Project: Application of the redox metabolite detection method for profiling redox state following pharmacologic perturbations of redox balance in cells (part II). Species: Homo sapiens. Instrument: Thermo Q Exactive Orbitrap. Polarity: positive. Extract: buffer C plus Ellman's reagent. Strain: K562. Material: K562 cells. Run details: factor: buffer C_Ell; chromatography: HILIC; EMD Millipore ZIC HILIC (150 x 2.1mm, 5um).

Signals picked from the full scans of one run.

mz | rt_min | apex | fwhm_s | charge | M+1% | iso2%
621.693 | 12.92 | 9.7e4 | 9 | - | - | -
150.112 | 12.92 | 7.5e4 | 124 | - | - | -
547.966 | 12.92 | 5.6e4 | 35 | - | - | -
681.901 | 12.92 | 5.0e4 | 24 | - | - | -
598.068 | 12.95 | 9.5e5 | 15 | 1 | 19 | 5
603.023 | 12.95 | 6.8e5 | 17 | 1 | 19 | -
422.035 | 12.95 | 3.3e5 | 17 | - | - | -
625.004 | 12.95 | 2.7e5 | 17 | - | - | -
581.041 | 12.95 | 2.1e5 | 17 | - | - | -
567.963 | 12.95 | 1.6e5 | 28 | - | - | -
586.993 | 12.95 | 1.1e5 | 24 | - | - | -
212.091 | 12.95 | 1.1e5 | 13 | - | - | -
333.086 | 12.95 | 7.2e4 | 28 | - | - | -
212.086 | 12.95 | 6.2e4 | 11 | - | - | -
744.959 | 12.95 | 6.2e4 | 9 | - | - | -
250.037 | 12.95 | 5.9e4 | 9 | - | - | -
166.107 | 12.95 | 4.9e4 | 41 | - | - | -
646.986 | 12.95 | 4.8e4 | 9 | - | - | -
545.980 | 12.99 | 3.8e5 | 26 | 1 | 13 | -
563.977 | 12.99 | 3.1e5 | 26 | 1 | 22 | 15
545.965 | 12.99 | 2.3e5 | 22 | 1 | 31 | -
643.943 | 12.99 | 1.0e5 | 31 | - | - | -
988.467 | 12.99 | 9.6e4 | 15 | - | - | -
444.031 | 12.99 | 9.0e4 | 31 | - | - | -
318.966 | 12.99 | 6.1e4 | 20 | - | - | -
152.128 | 12.99 | 4.8e4 | 13 | - | - | -
561.944 | 13.02 | 2.6e5 | 26 | - | - | -
583.926 | 13.02 | 1.1e5 | 26 | - | - | -
988.408 | 13.02 | 1.0e5 | 9 | - | - | -
665.925 | 13.02 | 7.8e4 | 28 | - | - | -
857.370 | 13.02 | 7.0e4 | 11 | - | - | -
172.169 | 13.02 | 6.1e4 | 31 | - | - | -
562.993 | 13.02 | 6.0e4 | 26 | - | - | -
193.143 | 13.02 | 5.5e4 | 46 | - | - | -
278.202 | 13.02 | 5.4e4 | 35 | - | - | -
715.142 | 13.06 | 1.6e5 | 28 | - | - | -
621.695 | 13.06 | 1.3e5 | 7 | - | - | -
933.998 | 13.06 | 1.2e5 | 11 | - | - | -
152.056 | 13.06 | 1.0e5 | 39 | - | - | -
988.999 | 13.06 | 7.5e4 | 9 | - | - | -
